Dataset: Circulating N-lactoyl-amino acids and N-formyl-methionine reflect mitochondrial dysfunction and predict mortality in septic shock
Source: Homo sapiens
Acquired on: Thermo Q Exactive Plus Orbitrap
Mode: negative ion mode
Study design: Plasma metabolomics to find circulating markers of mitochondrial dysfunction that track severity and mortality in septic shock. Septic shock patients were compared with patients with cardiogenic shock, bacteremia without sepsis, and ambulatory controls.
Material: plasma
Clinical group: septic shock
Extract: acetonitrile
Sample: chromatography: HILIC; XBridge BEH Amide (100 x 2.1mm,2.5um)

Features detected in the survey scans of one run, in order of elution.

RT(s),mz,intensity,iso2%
137,403.143,3.1e5,-
137,134.069,2.3e5,-
137,163.897,1.7e5,-
137,165.894,1.6e5,-
137,578.246,1.4e5,-
137,319.005,1.4e5,-
137,113.036,1.2e5,-
137,199.134,1.1e5,-
137,316.019,1.0e5,-
137,303.122,9.9e4,-
137,138.875,9.3e4,-
137,578.347,7.0e4,-
137,323.007,5.1e4,-
137,415.054,5.0e4,-
137,348.178,4.9e4,-
137,529.124,3.8e4,-
137,527.127,3.4e4,-
137,257.734,3.0e4,-
137,161.028,3.0e4,-
139,321.002,9.7e4,-
139,316.147,9.1e4,-
139,140.986,8.0e4,-
139,105.038,6.8e4,-
139,317.106,6.2e4,-
139,275.108,5.5e4,-
139,480.309,4.9e4,-
139,582.264,4.4e4,-
139,449.256,4.0e4,-
139,113.061,3.5e4,-
139,151.007,3.5e4,-
139,227.129,3.1e4,-
139,411.154,2.8e4,-
140,357.207,6.9e5,-
140,145.087,2.1e5,-
140,267.124,1.9e5,-
140,406.142,1.3e5,-
140,183.027,8.3e4,-
140,222.040,4.2e4,-
140,226.049,3.7e4,-
140,519.187,3.6e4,-
140,462.168,3.5e4,-
140,101.021,3.4e4,-
140,345.156,3.4e4,-
140,478.294,3.3e4,-
140,196.994,2.7e4,-
141,167.083,3.7e5,-
141,119.017,3.1e5,-
141,309.207,2.3e5,-
141,370.135,9.7e4,-
141,396.113,9.1e4,-
141,106.044,9.0e4,-
141,243.100,8.6e4,-
141,423.132,8.5e4,-
141,127.001,8.5e4,-
141,534.251,7.6e4,-
141,239.079,7.1e4,-
141,426.055,6.6e4,-
141,404.146,6.4e4,-
141,537.331,6.3e4,-
141,379.191,6.0e4,-
141,461.291,5.8e4,-
141,178.815,4.7e4,-
141,367.107,4.6e4,-
141,175.051,3.9e4,-
141,182.032,3.7e4,-
141,552.331,3.5e4,-
141,205.009,3.5e4,-
141,213.113,3.4e4,-
141,125.900,3.4e4,-
141,182.989,3.4e4,-
141,256.059,3.4e4,-
141,143.021,3.3e4,-
141,535.200,3.2e4,-
141,565.211,3.1e4,-
141,140.072,2.9e4,-
141,319.095,2.9e4,-
141,176.817,2.8e4,-
141,137.036,2.8e4,-
142,130.066,8.8e5,-
142,99.007,1.3e5,-
142,275.056,9.9e4,-
142,100.986,6.7e4,-
142,194.046,6.6e4,-
142,146.966,6.3e4,-
142,343.213,5.9e4,-
142,176.984,5.5e4,-
142,181.010,4.6e4,-
142,104.026,4.0e4,-
142,119.947,3.8e4,-
142,139.051,3.0e4,-
142,187.061,3.0e4,-
143,85.005,8.2e5,-
143,393.184,8.7e4,34
143,196.038,4.9e4,-
143,144.045,3.1e4,-
143,359.223,3.1e4,-
143,375.120,3.0e4,-
145,605.334,7.5e4,-
145,600.229,6.4e4,-
145,241.075,6.3e4,-
146,175.059,1.5e5,-
146,532.949,1.4e5,-
146,534.947,1.4e5,-
146,85.066,1.0e5,-
146,530.230,9.6e4,-
146,181.054,8.2e4,-
146,510.982,7.9e4,-
146,263.044,6.9e4,-
146,132.868,4.6e4,-
146,496.987,3.2e4,-
147,488.999,3.6e5,-
147,516.018,3.0e5,-
147,490.995,1.6e5,-
147,528.232,1.1e5,-
147,135.020,3.1e4,-
147,160.868,2.9e4,-
148,643.034,5.2e4,-
148,135.096,2.8e4,-
148,165.019,2.8e4,-
151,96.970,2.4e5,-
151,165.042,1.6e5,-
151,227.067,1.2e5,-
151,145.014,8.7e4,-
151,100.262,8.2e4,-
151,638.318,6.7e4,-
151,100.786,6.3e4,-
151,125.900,5.6e4,-
151,490.003,5.4e4,-
152,343.023,4.3e5,-
152,145.051,2.4e5,-
152,463.306,2.4e5,-
152,137.018,1.9e5,-
152,968.314,1.2e5,-
152,74.024,1.2e5,-
152,100.988,1.1e5,-
152,76.970,1.1e5,-
152,171.067,1.0e5,-
152,164.002,9.0e4,-
152,272.169,8.5e4,-
152,961.582,7.7e4,-
152,497.276,6.5e4,-
152,255.160,6.4e4,-
152,287.089,4.8e4,-
153,90.019,8.2e5,-
153,94.981,8.1e5,-
153,236.093,7.7e5,-
153,127.026,6.3e5,-
153,130.974,6.1e5,-
153,498.289,5.0e5,-
153,515.634,3.7e5,-
153,330.114,2.6e5,-
153,929.034,2.5e5,55
153,275.036,2.4e5,-
153,475.005,2.2e5,-
153,117.929,1.9e5,-
153,256.628,1.9e5,-
153,265.145,1.7e5,-
153,278.048,1.7e5,-
153,200.986,1.5e5,-
153,199.098,1.5e5,-
153,357.182,1.4e5,-
153,521.275,1.4e5,-
153,272.995,1.3e5,-
153,106.059,1.1e5,-
153,234.046,1.1e5,-
153,343.995,9.9e4,-
153,300.136,9.3e4,-
153,280.622,9.2e4,-
153,355.167,8.9e4,-
153,195.114,8.7e4,-
153,173.036,8.3e4,-
153,97.012,8.3e4,-
153,100.374,8.0e4,-
153,253.615,7.4e4,-
153,222.034,7.2e4,-
153,769.165,7.1e4,-
153,461.109,6.9e4,-
153,814.165,6.2e4,-
153,966.298,6.2e4,-
153,317.115,5.7e4,-
153,164.017,5.5e4,-
153,181.087,5.5e4,-
153,557.061,5.5e4,-
153,124.023,5.1e4,-
153,917.187,5.0e4,-
154,446.291,8.2e5,-
154,510.252,6.8e5,-
154,127.999,6.6e5,-
154,163.034,6.2e5,-
154,444.275,6.0e5,-
154,205.055,5.4e5,-
154,206.082,4.3e5,-
154,471.241,4.2e5,-
154,343.140,2.8e5,-
154,103.015,2.7e5,-
154,409.034,2.7e5,-
154,448.625,2.6e5,-
154,217.084,2.2e5,-
154,100.263,2.1e5,-
154,209.045,1.9e5,-
